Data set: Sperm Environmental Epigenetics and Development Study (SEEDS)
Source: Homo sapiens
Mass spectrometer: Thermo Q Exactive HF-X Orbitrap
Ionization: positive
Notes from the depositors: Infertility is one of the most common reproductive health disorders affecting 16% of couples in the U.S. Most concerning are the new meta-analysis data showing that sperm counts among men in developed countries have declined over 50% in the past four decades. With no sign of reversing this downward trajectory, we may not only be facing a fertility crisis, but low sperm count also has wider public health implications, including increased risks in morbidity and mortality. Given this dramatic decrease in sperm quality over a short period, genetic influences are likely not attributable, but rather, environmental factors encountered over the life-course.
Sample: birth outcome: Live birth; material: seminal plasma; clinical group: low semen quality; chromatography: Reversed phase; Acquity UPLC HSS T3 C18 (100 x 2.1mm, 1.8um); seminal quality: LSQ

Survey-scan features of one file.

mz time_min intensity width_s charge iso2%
85.0886 0.43 1.4e9 3 1 -
84.0808 0.44 1.8e8 6 1 1
94.1038 0.44 1.4e8 4 - -
183.1417 0.44 4.1e7 6 2 -
102.1153 0.46 4.0e9 4 1 -
93.6019 0.46 1.5e9 6 1 -
174.1363 0.46 5.0e7 5 2 -
203.2231 0.48 3.2e9 7 1 -
85.0886 0.48 1.6e9 4 1 -
93.6020 0.48 1.5e9 4 1 -
129.1387 0.48 9.7e8 5 1 -
146.1652 0.48 8.9e8 7 1 -
112.1121 0.48 8.0e8 6 1 -
102.6168 0.48 4.9e8 6 - -
204.2264 0.48 3.5e8 6 1 -
71.0730 0.48 3.4e8 4 1 -
85.5903 0.48 1.8e8 5 - -
94.1036 0.48 1.7e8 4 - -
130.1421 0.48 7.5e7 6 1 -
79.5863 0.48 5.0e7 7 - -
204.2204 0.48 4.6e7 6 1 -
141.1387 0.48 3.4e7 6 1 -
72.0808 0.48 3.1e7 7 1 -
71.5747 0.48 3.1e7 4 - -
102.1152 0.50 4.3e9 5 - -
105.0034 0.50 4.3e8 3 1 48
71.0730 0.50 3.4e8 5 1 -
84.0808 0.50 2.2e8 6 1 -
287.1753 0.50 8.6e7 4 1 -
130.9653 0.50 7.7e7 5 1 -
271.1977 0.50 5.6e7 4 - -
120.9809 0.51 8.0e8 4 1 1
116.9859 0.51 3.7e8 4 1 -
311.1418 0.51 5.0e7 5 1 58
102.9703 0.53 1.7e9 3 1 1
105.0034 0.53 1.3e9 4 1 16
119.0190 0.53 5.8e8 4 1 16
216.9506 0.53 2.5e8 4 1 13
148.9759 0.53 2.3e8 4 1 -
132.9983 0.53 2.1e8 4 1 94
101.0085 0.53 1.7e8 4 1 13
106.0042 0.53 1.7e8 4 1 -
218.9836 0.53 1.5e8 4 1 27
123.0139 0.53 1.4e8 4 1 14
232.9281 0.53 8.9e7 4 1 -
214.9176 0.53 8.8e7 4 - -
133.0347 0.53 7.9e7 4 1 15
120.0199 0.53 7.5e7 4 1 -
147.0140 0.53 7.2e7 3 1 18
158.9634 0.53 6.9e7 6 - -
202.1914 0.53 6.7e7 5 1 -
87.9936 0.53 6.2e7 4 1 -
140.9525 0.53 6.0e7 4 - -
151.0089 0.53 5.8e7 4 1 17
234.9612 0.53 5.5e7 4 1 15
144.9476 0.53 5.1e7 5 - -
137.0296 0.53 4.8e7 4 1 11
142.5896 0.53 4.7e7 5 - -
162.9914 0.53 4.5e7 4 - -
200.9731 0.53 4.5e7 4 1 31
106.9632 0.53 4.4e7 4 - -
256.8946 0.53 4.3e7 4 - -
240.9171 0.53 4.3e7 4 - -
126.9369 0.53 3.9e7 4 - -
232.9992 0.53 3.8e7 4 1 26
114.9877 0.53 3.6e7 5 - -
198.9401 0.53 3.5e7 4 - -
142.9495 0.53 3.5e7 4 1 -
230.9662 0.53 3.2e7 4 - -
86.9928 0.55 3.0e8 3 1 22
130.0864 0.55 1.8e8 3 1 -
213.0982 0.55 3.6e7 3 1 -
156.0769 0.56 6.0e7 3 - -
148.1163 0.56 3.7e7 4 - -
225.2050 0.59 1.3e8 4 1 -
169.0948 0.59 8.8e7 4 - -
175.1191 0.61 1.0e9 4 1 -
156.0769 0.61 2.3e8 3 - -
203.0526 0.61 7.3e7 4 - -
219.0266 0.61 4.8e7 5 - -
105.1042 0.62 5.7e7 2 - -
110.0714 0.62 5.1e7 3 - -
104.1070 0.64 6.4e9 3 1 -
147.0765 0.64 4.4e8 3 - -
90.0550 0.64 1.6e8 3 1 -
134.0448 0.64 3.8e7 4 - -
258.1100 0.65 5.8e9 3 1 1
148.0605 0.65 4.6e9 3 1 1
130.0500 0.65 8.5e8 3 1 -
184.0734 0.65 7.5e7 3 - -
280.0919 0.65 7.1e7 3 - -
204.0979 0.67 1.0e8 3 - -
121.0721 0.67 6.5e7 3 - -
203.0526 0.68 3.3e8 3 1 -
114.0663 0.68 2.8e8 3 - -
85.0285 0.68 2.6e8 2 1 -
235.0925 0.68 2.4e8 3 1 -
304.1615 0.68 1.7e8 2 - -
97.0285 0.68 1.3e8 3 1 -
145.0497 0.68 1.2e8 4 1 -
152.5845 0.68 8.8e7 2 - -
325.1128 0.68 6.0e7 2 - -
98.9842 0.68 5.9e7 4 - -
183.0865 0.68 5.1e7 3 - -
205.0683 0.68 4.3e7 3 - -
99.0441 0.68 4.1e7 4 - -
262.1033 0.68 3.5e7 4 - -
365.1054 0.68 3.2e7 3 - -
217.1057 0.69 3.8e8 3 2 -
208.1004 0.69 1.5e8 3 - -
277.1400 0.69 1.2e8 3 - -
205.0819 0.69 9.9e7 3 - -
138.0550 0.69 9.4e7 2 - -
490.2151 0.69 7.3e7 3 2 -
276.1553 0.69 6.3e7 3 1 -
434.2077 0.69 6.1e7 3 - -
260.1113 0.69 3.4e7 3 - -
253.1294 0.71 3.9e8 4 1 -
327.1456 0.71 9.6e7 3 - -
235.1189 0.71 3.2e7 4 1 -
110.0714 0.71 3.2e7 7 1 -
320.1087 0.72 1.1e8 4 1 -
204.0867 0.74 3.7e8 5 1 1
249.1080 0.74 2.3e8 3 - -
222.0972 0.74 1.6e8 4 1 -
186.0762 0.74 1.6e8 5 1 -
276.1189 0.74 1.2e8 4 1 -
244.0792 0.74 8.5e7 4 1 -
144.0656 0.74 6.2e7 5 1 -
366.1394 0.74 5.5e7 4 1 -
126.0551 0.74 3.5e7 7 1 -
277.1029 0.75 6.7e8 2 1 -
259.0924 0.75 2.3e8 2 1 -
241.0819 0.75 4.3e7 2 - -
504.2051 0.75 4.0e7 2 - -
144.1020 0.77 9.1e7 3 - -
267.1087 0.78 5.2e8 6 - -
267.6294 0.78 3.5e8 3 2 -
377.1302 0.78 1.6e8 4 1 -
205.0819 0.78 7.6e7 3 - -
314.1579 0.78 7.6e7 2 3 -
274.0920 0.78 6.0e7 5 1 -
118.1227 0.78 5.2e7 3 1 -
350.6301 0.78 4.0e7 3 2 -
114.0914 0.78 3.0e7 3 - -
104.1070 0.79 1.7e8 12 - -
249.1080 0.81 2.6e8 4 1 -
277.1029 0.84 4.4e8 4 1 1
160.1333 0.86 4.2e8 4 1 -
268.1120 0.86 5.1e7 5 - -
212.1086 0.86 3.4e7 3 2 -
394.8584 0.86 3.0e7 5 3 -
95.0128 0.87 3.9e7 4 - -
369.1875 0.89 1.9e8 3 3 -
173.0921 0.89 1.6e8 3 1 -
553.2782 0.91 6.4e7 5 2 -
73.0842 0.91 4.1e7 4 - -
118.0862 0.93 5.4e9 6 1 -
252.0953 0.95 7.3e7 5 1 -
283.1278 0.95 6.7e7 3 - -
315.1660 0.95 4.5e7 6 1 -
424.1881 0.95 4.0e7 5 2 -
372.1876 0.95 3.7e7 6 1 -
204.1231 0.99 8.1e8 5 1 1
230.1135 0.99 6.4e8 6 1 1
196.0605 0.99 1.3e8 6 1 -
318.8228 0.99 1.0e8 3 - -
213.0870 0.99 6.2e7 6 1 -
324.1715 0.99 6.1e7 3 - -
195.0765 0.99 5.8e7 6 1 -
171.0765 0.99 5.5e7 6 1 -
212.1030 0.99 3.9e7 6 1 -
203.1027 0.99 3.5e7 10 1 -
353.1742 1.01 9.5e7 5 - -
203.1392 1.01 5.1e7 4 1 -
378.1507 1.03 2.2e8 6 1 -
139.0503 1.03 2.9e7 4 - -
395.1674 1.05 5.1e7 5 1 -
373.1718 1.06 6.0e7 5 1 -
217.0819 1.06 4.7e7 5 1 -
190.9638 1.06 3.0e7 5 - -
104.1071 1.08 5.6e7 4 - -
270.1401 1.08 4.0e7 3 - -
150.0584 1.10 8.0e8 3 1 5
319.1400 1.10 2.2e8 3 - -
133.0319 1.10 1.4e8 3 - -
147.0287 1.10 6.6e7 4 - -
394.9536 1.10 4.9e7 4 2 -
395.2042 1.10 3.7e7 4 - -
104.0529 1.10 3.3e7 4 - -
129.0183 1.13 1.7e9 5 1 1
139.0026 1.13 9.9e8 3 1 1
147.0289 1.13 7.5e8 4 1 1
157.0132 1.13 3.5e8 5 1 1
175.0238 1.13 3.1e8 5 1 1
193.0344 1.13 2.7e8 5 - -
130.0217 1.13 9.5e7 5 1 -
87.0077 1.13 7.4e7 5 1 -
210.0609 1.13 6.9e7 11 1 1
171.0288 1.13 5.6e7 5 1 -
143.0340 1.13 3.6e7 5 1 -
437.9728 1.13 3.4e7 10 - -
116.0707 1.16 5.6e7 5 1 -
169.0357 1.18 1.5e9 5 1 1
361.0624 1.18 6.9e7 5 1 -
187.1078 1.19 4.7e8 12 1 1
116.0707 1.19 8.0e7 8 1 -
215.0162 1.21 1.2e9 11 1 1
258.1084 1.21 1.3e8 7 1 -
129.0183 1.23 1.1e9 6 - -
139.0027 1.23 7.0e8 9 - -
111.0077 1.23 2.4e8 9 - -
157.0133 1.23 2.2e8 5 - -
308.0211 1.23 9.5e7 11 2 -
195.1109 1.23 9.1e7 3 - -
407.0432 1.23 5.4e7 11 1 3
212.0078 1.23 3.4e7 12 2 -
368.6589 1.25 2.0e8 4 2 -
123.0554 1.25 7.2e7 3 - -
87.0077 1.25 3.6e7 3 - -
286.1555 1.27 8.4e7 3 3 -
137.0459 1.29 1.2e9 4 - -
262.1284 1.29 6.3e7 5 1 -
396.1514 1.31 1.2e8 6 1 2
130.0500 1.33 9.9e8 3 1 1
248.1492 1.33 1.8e8 5 1 -
152.0319 1.33 1.2e8 3 1 -
84.0445 1.33 9.5e7 5 1 -
259.0924 1.33 5.3e7 3 - -
130.0500 1.35 6.4e8 5 1 1
235.0609 1.37 6.1e8 5 1 3
166.0724 1.37 3.4e8 5 - -
177.0579 1.37 3.3e8 5 1 4
335.0975 1.37 1.9e8 5 1 7
159.0473 1.37 1.8e8 5 1 4
135.0109 1.37 1.3e8 5 1 4
306.1003 1.37 7.5e7 7 1 3
232.0525 1.37 3.5e7 5 - -
236.0605 1.37 3.0e7 5 1 4
269.1607 1.39 4.0e7 3 - -
139.0026 1.41 8.9e7 3 1 1
84.0445 1.42 5.7e7 7 - -
308.1458 1.42 4.9e7 6 2 -
111.0078 1.42 3.9e7 5 1 -
139.0027 1.45 1.4e8 5 1 1
217.1184 1.47 1.7e8 16 1 -
266.6399 1.49 4.6e7 3 - -
310.1397 1.50 8.9e8 3 1 -
260.1969 1.50 3.0e8 4 - -
91.0543 1.53 6.2e7 3 - -
95.0492 1.53 4.7e7 4 - -
119.0493 1.54 5.5e8 6 1 -
248.1492 1.54 2.8e8 7 - -
182.0812 1.56 1.1e10 5 1 1
165.0547 1.56 2.1e9 6 1 1
123.0441 1.56 9.0e8 4 1 -
119.0492 1.56 4.5e8 5 1 -
121.0649 1.56 9.7e7 5 1 2
363.1549 1.56 7.2e7 5 1 -
137.0598 1.56 4.9e7 6 1 -
148.0475 1.56 4.4e7 5 1 -
118.0652 1.56 3.7e7 5 - -
103.0543 1.56 3.2e7 5 1 -
183.0785 1.56 3.1e7 6 1 -
136.0758 1.58 2.0e9 5 1 -
123.0441 1.60 1.0e9 6 1 -
182.0764 1.60 5.5e7 6 1 -
373.1353 1.62 3.3e7 5 1 -
91.0543 1.63 8.0e7 4 - -
95.0492 1.63 5.6e7 4 - -
104.1071 1.63 3.7e7 10 - -
230.1864 1.70 6.7e7 4 1 -
288.2029 1.72 4.7e7 5 1 -
86.0965 1.74 2.2e9 5 1 -
132.0987 1.74 7.5e7 3 1 3
267.0587 1.74 5.3e7 5 1 -
86.0965 1.76 1.9e9 7 1 -
132.1052 1.78 3.4e7 7 - -
133.1052 1.80 4.0e8 5 - -
235.0608 1.80 6.0e7 5 1 -
154.0839 1.80 5.3e7 10 - -
86.0965 1.87 1.2e9 5 1 -
488.2353 1.87 4.3e7 5 1 -
133.1053 1.88 5.3e8 4 1 1
132.1019 1.91 8.4e9 9 1 -
86.0965 1.91 1.5e9 7 1 -
132.1052 1.94 3.3e7 10 - -
104.1071 2.13 3.0e7 29 - -
218.1388 2.18 2.2e8 7 1 1
331.1613 2.23 6.7e8 7 2 -
661.3159 2.23 3.0e7 6 1 7
364.1565 2.30 2.6e8 6 3 -
545.7317 2.30 5.3e7 6 2 -
365.6594 2.38 2.1e8 9 2 -
132.1020 2.38 5.8e7 7 - -
395.6826 2.42 3.6e8 6 2 -
372.6672 2.42 1.8e8 8 2 -
418.1933 2.42 4.3e7 6 1 -
366.6798 2.45 6.4e7 6 2 -
132.1021 2.49 4.3e7 13 - -
267.1501 2.57 4.2e8 6 2 -
168.0632 2.57 1.3e8 6 1 -
370.7062 2.59 3.3e8 4 2 -
331.1612 2.62 3.6e8 4 2 -
259.6322 2.62 1.5e8 4 - -
322.1560 2.62 3.3e7 4 - -
351.1687 2.66 1.4e8 4 - -
308.6379 2.66 3.8e7 7 2 -
424.1933 2.70 1.2e9 5 2 -
296.1529 2.73 7.3e7 4 2 -
395.6826 2.77 3.4e8 8 2 -
363.6800 2.82 6.7e7 4 - -
424.1933 2.89 9.0e8 4 2 -
262.1648 2.89 1.2e8 8 1 -
492.2512 2.93 3.7e7 7 - -
253.1183 2.96 1.0e8 6 - -
324.1534 3.07 9.2e8 4 2 -
195.1235 3.31 1.1e8 6 - -
103.0542 3.34 2.3e8 4 - -
166.0863 3.36 9.4e9 4 1 -
103.0543 3.36 5.0e8 6 1 -
107.0492 3.36 8.8e7 4 1 -
95.0492 3.36 4.6e7 7 1 -
91.0543 3.36 4.5e7 3 1 2
439.1823 3.36 3.4e7 4 - -
188.0682 3.37 1.8e8 4 1 -
247.1288 3.37 1.3e8 4 1 -
167.0837 3.37 3.1e7 4 1 -
482.7217 3.48 5.8e7 4 2 -
482.9724 3.48 5.6e7 4 - -
246.1448 3.48 3.0e7 6 1 -
100.0758 3.52 4.5e7 5 - -
431.9697 3.59 2.4e8 7 2 -
432.2203 3.59 2.1e8 7 1 -
575.6241 3.59 1.2e8 7 3 -
486.4763 3.59 9.7e7 4 - -
486.2257 3.59 9.5e7 4 2 -
432.7215 3.59 4.2e7 4 - -
268.4838 3.61 5.6e7 4 - -
232.1544 3.64 4.6e8 4 1 -
232.1544 3.76 9.3e8 6 1 1
492.2329 3.76 5.0e7 5 2 -
492.4835 3.76 4.8e7 5 - -
311.1237 3.78 4.3e8 5 - -
249.0765 3.83 2.1e8 5 1 3
486.4717 3.83 5.4e7 5 2 -
486.7223 3.83 5.4e7 5 - -
245.6472 3.92 3.0e9 4 2 -
490.2872 3.92 2.0e8 4 - -
412.9772 3.92 1.7e8 5 2 -
413.2279 3.92 1.6e8 5 - -
236.6419 3.92 1.0e8 4 - -
550.3010 3.92 4.1e7 4 3 -
247.1287 3.94 1.2e8 5 1 -
318.1659 3.98 5.0e7 4 - -
429.1219 3.98 3.3e7 4 - -
413.2234 4.06 4.6e7 4 - -
413.4741 4.06 4.0e7 4 - -
398.4737 4.08 6.6e8 4 2 -
398.7237 4.08 5.5e8 4 - -
530.9623 4.08 1.2e8 6 - -
399.2247 4.08 8.3e7 6 - -
531.6307 4.08 4.7e7 7 - -
494.9112 4.11 3.7e7 6 3 -
279.1339 4.18 2.5e8 6 1 1
398.7193 4.27 1.1e8 4 2 -
398.9699 4.27 9.8e7 4 - -
457.1831 4.27 4.6e7 4 - -
531.2903 4.27 3.5e7 4 - -
449.8882 4.30 2.9e8 4 3 -
674.3290 4.30 5.6e7 4 - -
552.7624 4.32 5.7e7 7 2 -
468.8954 4.34 4.2e8 5 3 -
433.1928 4.34 1.2e8 4 1 -
702.8395 4.34 8.8e7 4 2 -
609.8074 4.34 3.0e7 4 2 -
409.5544 4.39 1.7e9 5 3 -
337.5294 4.39 1.2e9 7 3 -
613.8281 4.39 4.0e8 5 2 -
505.7909 4.39 2.9e8 7 2 -
460.2400 4.39 2.4e8 4 - -
581.2729 4.39 3.8e7 7 2 -
426.9656 4.41 3.0e7 8 - -
425.9015 4.43 1.5e8 5 - -
449.8880 4.43 4.4e7 4 3 -
468.8953 4.46 1.6e8 4 3 -
702.8395 4.46 7.0e7 7 2 -
205.0972 4.48 2.2e9 4 1 -
189.0739 4.48 2.6e8 4 - -
520.0147 4.48 2.1e8 4 - -
519.7640 4.48 1.9e8 4 2 -
146.0601 4.48 1.6e8 4 1 -
416.2128 4.48 9.7e7 4 - -
144.0809 4.48 9.2e7 4 - -
416.0123 4.48 9.2e7 4 - -
118.0652 4.48 8.5e7 4 - -
159.0917 4.48 7.8e7 4 - -
692.6829 4.48 7.3e7 4 3 -
416.4133 4.48 5.9e7 4 - -
132.0809 4.48 5.3e7 4 - -
